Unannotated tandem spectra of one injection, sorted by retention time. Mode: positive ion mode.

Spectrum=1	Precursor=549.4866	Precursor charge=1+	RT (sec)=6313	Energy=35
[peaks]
210.9091|221
237.2399|280
247.2409|228
265.3196|866
285.2624|149
321.2398|289
341.7035|123
429.4368|125
475.7330|129
505.3030|122
507.0737|447
507.8631|1000
508.8740|292
510.5878|144
512.1184|163
514.5511|277
521.3849|104
525.2040|99
525.9371|149
528.0337|968
529.0376|693
531.5396|374
535.3617|714
536.2656|231
536.9635|114
538.6276|196
539.9623|180
541.0107|222

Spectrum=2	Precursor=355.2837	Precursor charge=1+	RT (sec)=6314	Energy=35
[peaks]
109.0118|51
123.0092|55
137.0302|27
150.9949|22
183.0787|25
211.0043|364
309.3832|23
313.2023|166
313.8851|1000
314.8602|112
331.1249|33
331.7720|122
334.2425|180
335.0088|90
340.7823|22
341.9070|92
343.2844|89

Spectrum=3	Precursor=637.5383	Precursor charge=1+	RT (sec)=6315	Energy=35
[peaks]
355.3317|1000
383.4147|191
409.3330|314
478.7558|141
521.5524|80
549.4446|936
591.4355|46
596.8491|114
603.6103|126
607.7657|41
611.1520|66
616.5401|211
622.8682|228
624.6731|95

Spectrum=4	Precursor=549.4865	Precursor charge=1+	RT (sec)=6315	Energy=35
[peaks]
211.0157|214
263.3187|95
265.2447|334
321.2921|162
473.3636|115
475.7256|285
478.1772|111
487.9509|134
488.6995|195
495.4420|152
504.6943|121
506.8155|203
507.8632|997
508.6691|434
516.6017|101
520.9905|109
522.5490|113
525.8524|539
528.1063|1000
528.7309|956
529.4016|220
530.7579|333
531.8620|112
533.9364|172
535.4273|310
537.9689|333
539.7187|118
543.6476|97

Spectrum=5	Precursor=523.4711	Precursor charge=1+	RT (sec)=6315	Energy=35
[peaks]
182.8380|118
211.0321|1000
212.2581|245
221.1437|72
239.1516|719
240.1610|131
250.2922|91
309.2549|93
334.2602|271
339.3755|228
378.1954|108
408.1168|429
435.9370|465
436.8020|87
478.1359|465
479.8604|143
482.0114|77
482.8290|323
483.7707|335
491.7972|99
495.8661|72
496.8770|83
500.4104|99
502.9676|261
503.8582|529
506.1713|201
510.5003|557
514.7081|112

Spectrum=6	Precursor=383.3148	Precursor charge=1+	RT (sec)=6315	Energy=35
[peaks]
113.1439|43
122.9722|69
155.1445|94
165.0797|90
178.7972|47
211.1991|122
221.2320|67
239.0757|540
254.2182|41
284.1762|92
295.2771|55
304.3564|103
309.0477|109
337.0988|68
338.0788|36
339.0458|36
339.7023|90
341.9385|1000
343.0094|157
355.6952|70
360.8197|43
362.7284|967
364.9943|111
365.7491|39
369.4501|303
374.0988|257
374.7561|105
375.9618|108

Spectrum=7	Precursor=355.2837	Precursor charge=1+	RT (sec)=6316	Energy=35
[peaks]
108.8661|82
110.9355|38
123.0422|64
151.1886|52
211.1706|356
267.1673|29
296.9235|29
311.1473|22
311.9631|39
313.1558|57
313.8972|1000
314.9231|76
333.2600|22
334.3569|374
336.9157|23
340.9787|48
341.8882|85
342.9936|26
343.8200|39

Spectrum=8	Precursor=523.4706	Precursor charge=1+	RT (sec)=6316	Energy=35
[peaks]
211.1256|1000
211.9612|118
221.2444|124
239.2277|603
334.2029|159
390.0988|228
408.0608|124
417.7092|80
426.3665|59
434.9161|77
435.8007|671
466.0711|90
472.3301|77
478.1929|442
479.7581|150
482.7017|783
483.7376|79
488.7636|131
489.8501|69
495.3978|144
497.4117|186
500.4410|198
503.2546|470
505.3475|104
506.3255|225
510.6847|218
512.1591|241
514.8318|146

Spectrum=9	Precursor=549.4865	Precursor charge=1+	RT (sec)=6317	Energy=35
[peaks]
210.8530|154
235.1414|106
247.3006|111
265.2009|475
321.2490|98
351.9718|97
435.9011|55
438.1371|89
460.0942|77
475.2967|69
476.1193|106
487.7213|65
489.5798|51
502.8976|121
507.7523|472
508.8932|475
511.5636|63
512.7593|102
520.2308|287
521.5695|82
524.7847|90
525.7463|188
526.7305|96
529.2244|1000
530.7377|623
535.5516|175
537.9997|420
540.5211|554

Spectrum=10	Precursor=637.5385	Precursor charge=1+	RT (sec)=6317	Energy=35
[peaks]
355.4251|754
381.4328|235
383.4272|305
409.4397|664
411.3958|58
465.4676|39
531.7885|43
545.9870|39
547.6853|40
549.4603|1000
550.0952|33
562.7289|39
565.9418|52
593.7740|64
596.7935|121
603.4931|70
606.7366|37
609.8326|31
614.2114|66
614.8819|61
616.4525|60
617.7592|31
619.0032|35
619.7768|62
620.5993|31
623.4302|81
625.9039|111
630.2017|34

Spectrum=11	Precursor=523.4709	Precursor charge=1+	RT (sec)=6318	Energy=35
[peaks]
211.0538|1000
212.0185|158
221.0300|93
239.1113|525
240.0118|119
262.0638|118
267.0576|73
408.3455|119
435.8876|282
436.7548|72
449.7216|102
468.8080|121
471.3723|64
477.7163|95
478.3552|334
480.7617|95
482.9384|379
483.8336|200
486.4487|69
498.7082|100
500.8160|136
503.5078|373
504.2371|83
505.5660|219
506.5236|98
510.6859|401
511.9841|59
516.0751|65

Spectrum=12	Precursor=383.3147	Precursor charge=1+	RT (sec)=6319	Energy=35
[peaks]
122.9100|119
136.9737|99
138.9843|29
165.0351|74
192.9960|36
211.2493|43
217.0732|25
221.1647|69
235.1311|35
239.0118|655
310.0660|27
324.2355|29
325.1608|40
337.3359|87
342.0541|1000
342.8918|45
355.0194|62
356.0197|25
360.0471|59
361.1090|50
362.3951|339
363.2810|74
364.9965|65
369.0181|35
369.7734|122
371.3902|49
374.0821|83
374.7880|33

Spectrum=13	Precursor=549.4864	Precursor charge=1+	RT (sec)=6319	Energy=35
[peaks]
167.2035|64
218.8194|87
225.9928|95
236.8304|105
259.0778|127
265.1964|64
269.1730|118
313.3457|297
419.1849|64
432.8761|369
439.1985|64
445.8979|95
477.5589|588
502.5109|708
503.5327|70
506.8905|85
510.6711|73
513.9088|1000
514.7867|314
518.9488|75
523.7478|322
529.7119|338
530.4041|191
531.2318|320
532.5203|173
537.8456|354
540.0054|185
542.5430|55

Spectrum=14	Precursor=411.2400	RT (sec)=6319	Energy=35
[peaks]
154.9733|25
310.1144|102
312.1118|199
320.8629|94
349.8122|50
352.1336|58
353.1109|71
370.0592|1000
370.8700|24
387.3069|29
388.0464|58
390.8645|56
394.1293|45
397.4731|21

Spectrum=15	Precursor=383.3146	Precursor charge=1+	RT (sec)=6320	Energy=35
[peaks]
123.1576|42
145.0178|50
188.9914|20
193.2242|68
211.0408|140
239.1729|537
284.1075|68
334.2229|163
337.2202|49
342.0005|1000
342.8075|388
351.4218|111
352.8209|43
359.8995|56
362.6684|143
365.2290|121
368.3633|182
369.2605|105
369.8781|308
371.3434|178
374.2379|587
375.8743|209

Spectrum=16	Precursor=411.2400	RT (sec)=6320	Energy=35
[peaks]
310.0623|21
312.0741|221
320.7993|94
349.8014|68
352.0819|89
353.0546|76
367.6952|21
370.0268|1000
370.7275|35
388.1654|83
390.2402|70
390.8961|76
393.3891|20
395.6689|44
397.8799|31
399.4437|33

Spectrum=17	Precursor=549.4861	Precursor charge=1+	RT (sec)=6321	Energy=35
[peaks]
213.0298|127
239.1744|183
285.2321|104
438.9396|115
477.8988|400
479.7434|126
484.9354|143
504.1288|109
507.5352|283
509.9820|457
514.0972|655
514.8481|479
515.8641|136
521.3731|377
522.0082|129
522.6207|151
527.8318|326
530.5508|312
531.2607|205
533.1487|545
533.9791|143
535.9320|200
537.1144|1000
539.1841|94
539.9697|267
540.6013|168
542.0699|167
547.8813|103

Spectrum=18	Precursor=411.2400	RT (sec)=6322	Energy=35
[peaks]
154.9575|21
310.1371|69
312.1038|216
320.7477|107
349.7889|75
352.0588|53
353.1108|56
366.1100|22
370.0741|1000
387.6895|108
393.1231|34
394.2074|35

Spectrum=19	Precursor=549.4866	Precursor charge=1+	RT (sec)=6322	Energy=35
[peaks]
209.0349|320
239.1204|380
313.0737|138
334.9894|522
355.2775|128
406.6935|174
438.7726|108
445.6997|101
450.9617|606
460.8417|279
461.8969|379
477.7729|404
479.6927|411
488.0588|105
510.3549|118
514.2923|1000
515.6266|548
519.8042|60
528.2235|228
529.3333|222
530.4166|461
537.6136|81
542.7977|131

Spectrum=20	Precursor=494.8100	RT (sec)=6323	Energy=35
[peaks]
211.0972|23
366.2372|21
446.0765|21
449.2899|29
450.4615|23
453.8059|1000
470.7264|22
471.5776|49
473.8282|87
474.8454|40
476.8538|74
482.1774|21

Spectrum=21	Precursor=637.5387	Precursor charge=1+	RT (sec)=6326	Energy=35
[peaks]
355.4216|677
356.2417|366
382.3998|127
383.4383|198
384.4006|293
409.6782|490
410.4002|543
504.3055|95
546.7165|133
549.8127|635
550.7061|1000
552.0432|116
574.4310|130
577.9326|100
578.9295|213
592.9264|158
594.3855|194
595.9818|119
597.7844|338
602.8428|396
608.3318|138
610.2647|337
611.1976|96
615.2016|116
617.8981|494
620.6555|311
625.9199|736
629.8807|92

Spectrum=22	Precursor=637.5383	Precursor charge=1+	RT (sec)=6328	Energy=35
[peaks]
355.2303|413
356.4382|543
381.7763|254
383.6843|255
384.3539|187
409.2664|384
410.2996|684
493.1334|169
509.3137|134
522.7837|93
549.5465|493
550.6137|1000
577.9797|115
578.6362|95
593.0889|85
595.6025|566
596.8069|103
600.2491|82
601.2891|141
607.2374|148
608.5567|90
611.0078|122
617.6821|267
620.9308|313
622.5849|92
630.4584|159
632.5097|179
633.8082|89

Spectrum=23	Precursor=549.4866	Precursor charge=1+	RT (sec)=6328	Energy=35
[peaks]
210.9141|169
285.3301|183
392.0881|194
438.0406|1000
461.7324|143
463.0174|149
475.5632|319
479.1625|157
498.1885|149
505.1708|184
505.9211|112
509.1198|275
509.7984|172
513.1331|520
521.8298|112
522.7646|189
524.9051|128
526.1360|255
526.8221|221
527.7742|194
529.1019|429
529.9916|224
531.7956|485
538.4706|189
539.1223|190
540.5676|212
543.5623|345
545.4706|188

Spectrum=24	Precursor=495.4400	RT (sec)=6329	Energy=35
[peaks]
183.0449|25
211.0291|31
404.8687|27
405.8123|20
414.3053|23
429.7632|26
435.7025|30
449.3416|39
450.2813|26
453.9191|1000
454.8180|31
458.1852|31
458.7974|35
467.7911|34
471.2534|61
473.2843|22
474.2475|23
475.3194|28
476.8368|31
477.8218|77
484.4909|27
485.7651|47
486.9198|26

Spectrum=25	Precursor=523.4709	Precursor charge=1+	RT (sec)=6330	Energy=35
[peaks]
211.0545|436
239.1105|462
344.2526|39
408.8724|44
416.7952|41
417.7898|73
432.8552|55
435.8691|202
448.8534|36
449.9097|132
464.7645|195
465.6826|35
466.9861|54
477.6932|39
478.8211|1000
479.8798|203
481.6826|374
492.4262|33
494.1356|52
495.8171|77
499.5097|105
501.2905|46
502.2147|178
503.2822|46
504.7989|255
509.1607|32
510.2211|92
513.9526|79

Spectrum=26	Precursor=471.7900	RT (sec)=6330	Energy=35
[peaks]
217.1014|46
328.2779|57
356.2923|49
381.7428|76
386.2500|48
387.0290|54
402.4644|81
412.0526|70
412.7605|55
425.2107|67
427.8437|76
428.6817|163
430.7171|444
431.8133|492
434.4938|225
440.4129|51
443.8754|121
449.9352|217
450.8814|693
451.7730|116
452.3880|214
453.8896|1000
457.6646|149
459.7060|61
460.4192|119
462.2428|120
462.9887|197
466.2028|104

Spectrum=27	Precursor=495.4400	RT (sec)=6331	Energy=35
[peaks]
210.9366|34
239.2164|27
347.2198|22
365.9264|24
407.0916|21
436.8736|22
444.5206|24
450.4962|49
451.8694|57
453.8253|1000
454.8369|60
467.7968|60
471.1137|52
471.9174|62
472.7540|51
473.5549|21
474.2809|66
475.0772|94
475.8294|53
476.9076|64
477.8235|83
479.2717|64
480.5280|53
481.8835|27
487.6528|49
488.4555|31
489.9696|22
491.0463|29

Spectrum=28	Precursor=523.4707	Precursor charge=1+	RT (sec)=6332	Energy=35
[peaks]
211.0032|634
239.2356|1000
267.2652|143
416.6538|177
418.9803|552
432.8568|203
435.6517|275
449.8204|198
461.8864|351
465.8471|143
477.6670|131
478.8134|719
479.5448|315
481.7457|306
486.3526|908
487.4486|223
489.0294|156
492.3564|147
493.1370|184
494.1880|375
496.3719|287
503.0561|149
506.0336|164
511.7271|280
513.8884|280
517.5604|560
518.9971|213
520.7553|365

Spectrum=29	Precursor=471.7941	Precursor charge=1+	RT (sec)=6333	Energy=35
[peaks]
262.0767|89
287.9218|45
369.2691|44
374.2720|47
383.3207|53
385.2244|43
386.3503|117
402.1440|65
409.2582|108
409.9054|45
413.8734|51
426.8530|61
430.0722|174
430.9507|304
431.8256|207
435.2367|59
442.9080|52
443.6999|98
446.8058|68
448.5054|98
450.1724|100
451.2996|304
453.3589|260
453.9763|1000
457.6828|380
458.4870|77
462.7629|168
467.2801|112

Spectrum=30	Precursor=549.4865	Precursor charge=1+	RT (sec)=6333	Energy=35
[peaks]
192.9392|112
247.2713|224
265.3260|1000
286.3274|385
321.1038|112
332.2050|66
333.9395|152
378.1852|119
391.4285|308
406.1901|234
409.8704|370
438.1328|663
451.3420|162
469.3502|380
476.8875|272
493.3837|377
506.9367|66
508.8589|162
509.5859|237
513.8798|708
517.8237|247
522.0187|73
523.6087|86
528.4299|326
531.7503|302
532.9136|523
535.8404|191
540.9792|183

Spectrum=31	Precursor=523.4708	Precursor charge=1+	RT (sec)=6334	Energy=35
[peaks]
210.9146|979
220.8800|327
239.1472|517
416.7323|481
435.7368|528
449.8105|232
459.8390|520
464.8496|178
467.2845|208
469.4002|241
476.2922|298
477.6995|535
478.8394|1000
481.9037|330
483.5714|240
485.6777|243
486.7770|269
487.4322|198
488.7595|184
499.7050|487
502.4556|726
503.5255|904
505.4050|341
509.6846|285
511.6718|180
512.8723|380
515.8326|241
516.5512|260

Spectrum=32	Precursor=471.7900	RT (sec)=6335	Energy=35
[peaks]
372.9291|77
382.7337|87
402.1403|564
408.3611|286
425.4505|257
427.6781|319
430.9013|471
431.7693|644
442.2503|349
444.7825|477
449.3626|70
451.2894|271
453.2742|49
453.9020|1000

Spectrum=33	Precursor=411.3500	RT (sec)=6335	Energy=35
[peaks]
211.0823|31
310.2083|55
312.1457|180
320.9015|265
322.0275|21
349.8060|78
352.0777|57
353.1815|81
355.0284|29
370.0686|1000
370.9068|21
386.8840|26
387.7823|103
394.1230|38
395.7163|21
397.4366|36
402.0097|54

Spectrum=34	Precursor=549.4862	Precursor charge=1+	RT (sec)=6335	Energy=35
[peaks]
210.9027|419
248.3146|309
265.1957|1000
266.2757|320
285.3309|275
321.2173|513
325.9806|963
348.1666|177
378.1106|248
418.0481|358
421.1061|267
438.0375|806
475.4869|373
492.9668|419
505.8030|247
508.9515|305
509.7347|274
510.6902|455
513.3031|288
514.5272|330
515.1760|191
517.9064|174
529.2919|574
530.2673|518
531.7606|983
532.6452|612
534.5063|212
542.0058|189

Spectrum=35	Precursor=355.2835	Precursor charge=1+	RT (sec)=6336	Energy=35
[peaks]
108.9733|104
110.9857|58
122.9189|323
124.8415|40
126.9840|38
137.0293|59
151.0027|59
154.8322|54
183.1201|136
210.9640|1000
239.1693|100
267.1583|144
297.1910|54
311.0723|121
312.3521|52
313.1547|61
313.9088|323
314.7914|52
319.9762|53
324.3549|134
326.8440|45
331.9058|82
336.8797|67
340.9164|64
342.0254|480
343.1393|220
346.3773|246
350.6708|151

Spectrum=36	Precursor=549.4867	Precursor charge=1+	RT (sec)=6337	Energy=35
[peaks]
254.9962|69
265.3195|233
285.3564|275
298.2690|59
313.0994|57
354.3809|115
475.1275|502
477.9122|222
491.0406|306
504.5979|354
505.5354|115
506.5862|40
507.6817|206
508.8152|293
512.9332|486
518.9393|149
519.5972|84
522.3090|74
523.0370|88
526.4778|331
528.9040|1000
531.2957|231
533.7625|178
534.7750|281
535.5386|71
540.5036|97

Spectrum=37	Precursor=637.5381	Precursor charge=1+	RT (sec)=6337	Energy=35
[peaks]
269.1281|157
355.3427|911
355.9745|63
383.3842|281
437.3612|113
493.2594|59
495.2242|45
521.4880|155
531.6776|178
548.2540|111
548.9680|43
549.5851|1000
560.9095|38
577.6626|121
581.8969|82
588.5775|90
590.7744|87
593.1264|120
595.1201|73
596.3452|81
599.8395|49
601.1091|70
609.6249|252
614.9099|104
617.4126|262
623.5956|102
626.5137|101
628.9437|62

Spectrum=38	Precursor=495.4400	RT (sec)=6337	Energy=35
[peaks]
210.9606|50
420.9840|66
421.8012|45
450.7335|47
453.8123|1000
454.9216|59
458.6949|153
467.5106|28
471.7581|76
474.9447|114
476.9436|156
477.8180|57
481.1251|71
483.3179|70
484.1479|33
485.8257|27
487.3633|32

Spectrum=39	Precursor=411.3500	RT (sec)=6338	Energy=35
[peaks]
154.8104|21
310.2824|64
312.1664|142
320.8394|262
321.8894|38
338.1866|27
349.8456|72
352.1068|76
353.0164|61
366.0061|22
370.1071|1000
370.8633|28
388.0794|58
397.0749|35

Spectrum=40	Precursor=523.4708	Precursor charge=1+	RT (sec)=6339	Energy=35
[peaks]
179.0750|86
210.9834|1000
212.1651|363
239.2459|747
266.0930|86
298.6738|188
333.9918|112
406.9179|81
408.4002|314
434.0680|127
435.7673|251
448.5463|84
449.8721|414
450.8904|103
462.7400|95
464.8994|247
468.3862|169
478.8250|177
479.8401|457
483.1557|455
483.9622|104
496.4732|518
501.1543|147
503.8699|84
506.3296|110
507.0876|121
509.9244|558
513.0616|365

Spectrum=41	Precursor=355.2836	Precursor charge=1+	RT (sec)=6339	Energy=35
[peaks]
122.9853|121
137.0078|82
165.1239|57
209.0215|21
211.0906|1000
278.8607|21
311.8646|85
313.9375|393
314.9789|56
326.9282|93
334.8735|114
337.1478|76
338.0613|117
339.3359|31
342.2710|49
346.2459|112

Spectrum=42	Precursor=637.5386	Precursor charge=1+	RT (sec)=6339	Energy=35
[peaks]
201.9304|39
275.2373|63
355.3317|738
383.4185|241
408.4454|103
409.4484|631
417.1518|32
437.1844|37
465.1229|96
489.8372|97
493.7914|41
546.9380|39
549.5447|1000
583.2894|245
593.8739|108
600.1854|91
600.8737|73
605.7341|131
616.4444|170
619.2372|138
629.1509|110

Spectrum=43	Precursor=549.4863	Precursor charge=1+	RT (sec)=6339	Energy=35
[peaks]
211.1645|247
219.1636|129
237.2605|117
265.3003|473
269.2779|189
321.2979|341
436.1520|171
459.7316|274
475.4264|117
493.6706|360
502.8415|152
504.7390|101
505.9244|99
506.7100|597
508.0946|217
512.6750|163
513.3595|250
520.5679|741
521.3826|448
522.7286|288
524.8320|192
528.6519|1000
530.6754|206
531.7691|883
537.6047|306
540.7103|122
541.9598|750
544.0195|274

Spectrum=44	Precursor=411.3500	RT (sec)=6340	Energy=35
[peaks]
146.8330|23
312.1138|213
320.8077|295
321.8168|29
338.0411|36
349.8153|69
352.0168|42
353.2790|90
370.0214|1000
370.7766|21
386.9843|84
388.2225|88
390.3688|36
393.3713|57
395.9478|72
399.8193|25

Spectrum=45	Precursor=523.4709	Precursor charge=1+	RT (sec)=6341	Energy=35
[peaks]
193.0742|191
211.0083|1000
239.0456|886
267.2257|272
408.1676|227
419.7193|157
435.7538|177
449.9548|292
450.8408|109
451.8287|114
460.7632|131
466.3293|147
468.1677|223
469.5474|270
478.0089|380
479.7485|691
480.6677|153
482.9725|106
495.2119|274
496.7686|263
500.9230|290
501.6942|183
503.6876|566
504.5178|406
506.4533|403
509.6591|131
515.3421|283
523.4717|212

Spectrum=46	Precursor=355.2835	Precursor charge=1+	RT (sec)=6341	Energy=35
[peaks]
108.9467|116
110.8875|54
123.0254|91
126.9385|26
137.0443|153
183.0815|93
193.1672|49
211.0988|1000
238.9269|31
267.1853|56
296.2885|26
297.0905|30
309.2227|58
311.9528|30
313.2215|86
314.0498|323
314.8862|46
326.7978|29
328.9652|29
332.3715|32
333.3841|28
335.3580|30
336.8119|155
340.0087|30
341.0027|131
341.8026|374
345.9928|62
351.2105|22

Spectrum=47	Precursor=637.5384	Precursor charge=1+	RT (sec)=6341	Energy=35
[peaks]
335.9829|91
355.2791|1000
369.7824|136
411.5060|30
479.3480|70
519.0199|20
521.4395|44
549.6201|671
555.8568|28
561.8458|41
565.5049|110
570.3207|176
577.4434|20
591.7798|274
593.6983|277
596.7269|62
601.1630|173
605.7103|123
606.5040|85
614.0846|95
615.1991|59
619.2291|71
620.1327|227
622.6533|151

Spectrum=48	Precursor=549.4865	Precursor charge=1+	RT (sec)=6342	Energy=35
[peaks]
211.0108|167
214.1405|144
247.1025|404
257.2422|130
265.1669|1000
308.1126|199
391.8716|177
401.4824|251
435.4507|167
460.8094|507
469.8888|263
471.3157|165
492.3988|286
505.4241|770
507.7686|156
508.5351|177
512.5117|887
519.5075|486
523.4351|401
529.0180|523
530.6783|754
535.7056|614
539.3316|919
540.4539|238
541.7335|988

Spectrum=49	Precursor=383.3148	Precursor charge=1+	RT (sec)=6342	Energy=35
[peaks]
109.1048|194
138.8868|61
211.1073|40
239.1436|1000
275.2616|73
310.1708|224
322.2441|451
323.3285|292
325.0982|40
342.1317|474
342.9185|405
354.2332|703
354.9282|56
359.7224|374
362.7113|500
363.3658|339
366.0426|202
368.7663|130
373.7389|674
378.0567|438

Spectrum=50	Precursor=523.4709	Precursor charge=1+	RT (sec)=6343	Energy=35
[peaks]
183.2265|217
211.2336|545
211.8445|302
239.1336|73
364.9781|255
376.6888|137
408.7657|113
417.8046|93
425.0344|182
426.9434|137
441.3697|177
448.2727|177
449.8582|1000
460.3768|398
478.0959|643
480.0188|534
480.7655|722
483.0523|102
496.5250|378
504.3557|153
510.7795|661
520.8565|428

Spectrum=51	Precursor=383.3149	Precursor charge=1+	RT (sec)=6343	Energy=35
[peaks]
108.9495|36
122.9067|127
125.0322|137
126.9707|30
136.9336|67
155.1857|54
211.1011|219
239.1109|438
283.9424|42
295.2956|36
314.0865|25
317.1904|128
321.1274|48
324.3301|80
328.8643|31
337.1628|40
339.3110|28
342.0291|1000
359.8725|133
364.9539|230
365.9857|55
367.8738|50
369.1472|539
369.9244|146
371.8533|56
374.3611|257
378.8661|116
380.1499|90

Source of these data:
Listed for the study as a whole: food metagenome, blank sample
Instrument: LTQ-FT (Thermo Fisher Scientific)
Run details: food: Cheeses (processed); organism: food metagenome
Dataset: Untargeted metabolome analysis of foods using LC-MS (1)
